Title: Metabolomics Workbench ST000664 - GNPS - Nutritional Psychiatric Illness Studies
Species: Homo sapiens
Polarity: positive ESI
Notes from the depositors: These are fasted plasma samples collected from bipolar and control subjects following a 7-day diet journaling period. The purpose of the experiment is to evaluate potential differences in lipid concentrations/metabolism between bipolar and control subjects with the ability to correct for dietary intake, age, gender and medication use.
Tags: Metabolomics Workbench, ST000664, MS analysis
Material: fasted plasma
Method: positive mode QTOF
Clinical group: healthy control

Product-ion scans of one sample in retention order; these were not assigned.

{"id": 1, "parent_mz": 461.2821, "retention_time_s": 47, "Mz": [107.086,119.086,120.089,135.080,136.084,281.139,282.142,398.203,415.211,416.214], "y": [2,48,24,15,8,7,8,2,11,100]}

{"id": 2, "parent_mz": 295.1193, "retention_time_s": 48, "Mz": [57.072,116.969,125.060,133.067,133.101,134.978,137.060,138.064,161.094,164.081,165.055,166.058,175.112,176.115,180.111,193.120,194.121,195.036,203.113,221.117,222.121,237.084,277.177,277.215,277.236,278.182,295.119], "y": [3,8,2,15,3,2,11,11,2,3,10,12,7,3,3,5,11,16,4,39,100,26,5,2,2,57,10]}

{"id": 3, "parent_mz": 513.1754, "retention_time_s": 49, "Mz": [110.976,124.991,167.000,185.011,191.034,215.038,229.053,233.044,235.071,247.075,271.066,275.060,289.073,307.087,319.088,379.107,453.156,471.164,513.176], "y": [1,3,1,3,1,4,3,5,2,1,2,3,2,2,11,13,67,1,100]}

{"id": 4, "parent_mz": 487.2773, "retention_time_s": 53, "Mz": [59.062,73.081,99.091,100.112,120.099,195.042,293.221,345.241,426.993,427.013,434.337,434.363,487.279], "y": [20,1,1,1,1,2,1,1,2,3,1,1,100]}

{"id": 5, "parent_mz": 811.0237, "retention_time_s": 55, "Mz": [89.058,131.066,133.086,177.108,184.073,219.122,221.137,247.203,291.231,557.155,616.182,617.176,617.235,802.027,802.527,808.416,811.030], "y": [1,1,2,1,1,1,1,1,2,1,6,21,1,2,7,1,100]}

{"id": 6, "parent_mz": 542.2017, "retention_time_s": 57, "Mz": [184.072,337.022,413.053,469.116,525.177,542.204], "y": [14,5,16,70,100,16]}

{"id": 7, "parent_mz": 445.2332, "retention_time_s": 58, "Mz": [59.062,109.103,119.085,120.084,177.092,222.798,222.906,227.183,249.823,253.970,324.975,324.988,340.998,341.016,344.133,364.331,384.987,385.105,386.921,392.312,392.338,399.196,399.319,400.199,400.227,409.303,427.256,427.310,428.345,429.076,445.235], "y": [33,2,4,1,1,1,1,2,1,1,1,1,1,5,1,1,1,1,1,2,1,2,1,5,1,2,2,1,2,1,100]}

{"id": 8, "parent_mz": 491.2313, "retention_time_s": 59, "Mz": [59.063,141.131,151.147,161.140,195.038,263.128,267.040,317.107,368.997,375.255,377.331,379.160,386.980,387.003,394.345,403.363,427.368,427.945,431.017,431.247,431.344,435.219,435.237,455.346,473.352,473.384,474.318,491.230], "y": [23,1,1,1,4,1,2,2,5,1,3,4,2,2,2,2,6,1,3,2,2,1,1,6,3,2,1,100]}

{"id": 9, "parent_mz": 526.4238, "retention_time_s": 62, "Mz": [89.060,111.089,133.084,133.098,135.116,177.113,179.105,189.163,195.032,249.184,267.185,267.200,277.215,279.233,327.202,331.257,337.275,345.229,375.312,389.241,409.288,413.057,414.059,423.952,455.336,455.350,468.310,469.119,470.122,473.349,473.375,491.372,509.177,509.370,509.394,526.425], "y": [6,1,6,3,3,3,2,2,1,18,3,1,2,1,36,2,2,2,2,2,2,5,6,1,1,9,4,2,30,2,1,34,2,9,19,100]}

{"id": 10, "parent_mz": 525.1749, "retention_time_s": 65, "Mz": [59.065,89.062,133.084,133.099,209.112,291.232,337.018,382.956,413.036,413.058,419.174,453.271,469.095,469.117,508.238,516.335,516.358,525.176], "y": [9,2,2,2,6,4,3,3,3,46,7,4,10,94,8,5,10,100]}

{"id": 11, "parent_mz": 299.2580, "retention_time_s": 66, "Mz": [57.072,59.062,67.056,71.087,83.088,95.089,96.954,97.096,98.979,105.073,121.108,130.939,153.015,179.178,187.001,217.019,238.999,243.063,263.242,281.246], "y": [10,12,4,3,9,5,8,10,3,9,9,69,2,2,73,32,57,40,19,100]}

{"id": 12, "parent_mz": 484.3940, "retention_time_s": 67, "Mz": [73.059,89.064,119.088,121.100,133.087,149.130,161.136,171.111,177.105,235.171,263.125,265.212,273.218,277.213,289.224,293.236,293.256,301.246,305.264,305.289,307.254,319.230,327.201,357.270,371.320,387.321,389.333,395.326,397.199,403.354,413.336,421.361,425.150,431.347,449.363,467.365], "y": [3,5,5,3,10,8,5,3,3,5,14,4,4,9,5,4,3,11,8,3,4,3,15,3,6,4,22,7,15,52,48,25,3,81,83,100]}

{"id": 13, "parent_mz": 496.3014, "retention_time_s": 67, "Mz": [89.058,97.066,100.113,119.082,129.055,133.084,133.094,159.121,184.072,185.073,186.073,263.126,263.154,283.175,397.189,397.202,425.334,433.355,461.309,479.332,479.366,479.398,496.309], "y": [2,1,17,5,2,2,1,2,9,2,1,43,7,14,11,43,1,1,1,5,10,1,100]}

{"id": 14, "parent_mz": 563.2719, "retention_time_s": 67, "Mz": [59.063,195.031,195.039,466.387,483.410,503.305,563.272], "y": [10,6,6,2,9,9,100]}

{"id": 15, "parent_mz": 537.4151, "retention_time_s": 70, "Mz": [105.068,131.084,134.064,135.116,164.149,195.037,206.162,223.168,224.177,278.223,279.134,280.120,280.234,281.052,282.049,341.291,361.260,361.277,367.275,391.359,397.202,405.291,417.158,457.341,466.376,484.373,501.381,502.398,519.356,519.367,519.399,520.213,520.235,520.259,520.422,537.413], "y": [17,5,5,6,6,6,5,11,6,5,5,16,7,20,18,4,4,6,4,11,4,7,11,14,17,12,36,78,5,8,57,7,31,10,15,100]}

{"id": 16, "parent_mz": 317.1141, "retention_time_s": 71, "Mz": [98.976,98.981,109.114,156.146,196.916,256.964,274.989,281.260,282.262,300.260,317.114], "y": [6,7,4,3,13,51,23,7,14,14,100]}

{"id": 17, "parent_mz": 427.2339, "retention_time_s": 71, "Mz": [59.062,133.073,315.177,324.316,324.335,344.979,367.246,409.326,427.238], "y": [34,5,4,6,8,4,9,11,100]}

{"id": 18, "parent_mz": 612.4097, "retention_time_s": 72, "Mz": [121.064,133.085,165.089,177.117,215.139,223.050,247.205,271.205,274.262,279.112,291.223,335.180,353.225,539.096,540.825,595.157,603.893,603.919,612.409], "y": [2,7,3,6,3,9,3,8,3,9,3,9,2,20,3,76,13,3,100]}

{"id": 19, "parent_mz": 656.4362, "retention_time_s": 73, "Mz": [87.044,89.062,117.089,131.072,133.087,147.081,155.101,175.099,177.110,221.133,247.200,273.225,289.254,291.226,299.185,308.729,337.021,377.040,397.185,397.251,553.121,555.388,565.186,565.209,565.260,584.856,596.033,596.269,600.248,621.264,621.306,639.275,639.453,647.917,648.430,656.438], "y": [1,2,1,1,3,1,1,1,3,2,3,1,1,2,1,2,1,1,1,4,1,1,1,7,1,3,1,1,4,18,2,11,1,13,1,100]}

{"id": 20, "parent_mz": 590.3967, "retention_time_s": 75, "Mz": [104.107,133.084,146.984,247.204,291.236,312.249,395.274,396.285,407.249,493.411,510.426,516.296,531.245,532.399,573.405,581.887,590.402], "y": [7,5,3,3,7,2,3,3,3,3,5,2,100,7,5,9,60]}

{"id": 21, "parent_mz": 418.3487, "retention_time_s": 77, "Mz": [59.061,119.089,120.091,121.103,135.078,195.039,216.948,217.013,355.282,365.318,373.298,383.305,383.355,400.324,400.348,401.203,401.276,401.295,401.352,403.191,418.347], "y": [3,1,2,1,1,1,1,2,11,2,3,13,5,5,1,3,10,2,1,1,100]}

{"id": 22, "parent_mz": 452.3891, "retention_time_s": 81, "Mz": [59.063,81.068,89.061,133.082,149.018,155.017,174.150,193.011,219.174,239.144,305.140,311.254,435.135,435.274,435.335,435.371,452.390], "y": [4,3,11,10,8,8,17,55,17,50,100,38,31,93,14,17,14]}

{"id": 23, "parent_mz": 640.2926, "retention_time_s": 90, "Mz": [203.009,217.032,244.946,263.147,483.252,502.376,518.328,537.184,542.319,558.274,558.300,559.474,567.189,577.362,580.159,580.247,580.298,621.227,623.256,640.292], "y": [3,3,4,3,18,15,8,21,70,9,23,9,6,6,4,4,4,3,16,100]}

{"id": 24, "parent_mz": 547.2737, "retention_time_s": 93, "Mz": [59.063,89.061,121.065,133.086,134.089,165.091,166.094,177.111,184.073,185.076,209.118,247.205,248.208,291.230,292.234,335.256,336.261,403.229,404.234,529.363,530.373], "y": [5,6,4,10,2,3,2,4,13,3,2,5,6,7,12,3,4,8,14,9,100]}

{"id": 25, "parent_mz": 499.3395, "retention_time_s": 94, "Mz": [59.063,86.100,104.107,127.003,173.142,184.073,185.076,186.077,187.081,195.037,219.175,292.281,327.282,373.970,436.387,464.371,481.319], "y": [35,4,3,3,4,100,62,55,20,16,3,5,6,23,5,20,7]}

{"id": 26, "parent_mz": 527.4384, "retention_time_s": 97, "Mz": [59.064,89.062,104.106,104.112,133.083,177.114,178.115,184.074,195.033,221.135,240.105,262.082,313.264,319.201,327.201,328.203,386.278,424.234,455.169,467.313,469.327,478.326,491.300,491.315,502.321,509.288,509.422,510.322,510.331,510.389,518.297,520.329,525.763,527.435], "y": [25,1,2,1,2,1,1,3,1,1,1,1,3,1,7,6,3,1,3,1,1,1,1,1,1,1,1,2,1,2,4,1,1,100]}

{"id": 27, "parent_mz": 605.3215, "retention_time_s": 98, "Mz": [59.064,104.110,133.085,184.071,217.018,262.229,306.252,411.030,411.047,448.253,485.292,518.328,520.329,529.335,534.286,544.400,546.349,547.352,588.417,605.316], "y": [8,3,2,4,10,2,3,4,7,2,2,2,2,2,3,2,5,49,15,100]}

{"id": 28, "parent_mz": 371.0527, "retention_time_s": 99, "Mz": [59.063,89.057,116.969,118.987,121.072,122.072,165.091,166.098,184.859,195.037,227.124,227.137,228.137,268.265,293.181,329.010,353.035,353.055,353.267,354.280,371.055], "y": [28,6,42,4,20,4,31,13,9,100,25,12,46,28,3,18,3,19,10,16,85]}

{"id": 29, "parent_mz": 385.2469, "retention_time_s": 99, "Mz": [59.063,217.017,368.323,385.249], "y": [100,4,2,73]}

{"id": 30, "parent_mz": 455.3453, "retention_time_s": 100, "Mz": [59.063,71.090,150.032,261.110,283.284,313.283,314.279,397.324,401.352,437.290,455.344], "y": [29,5,2,5,3,2,44,5,4,22,100]}
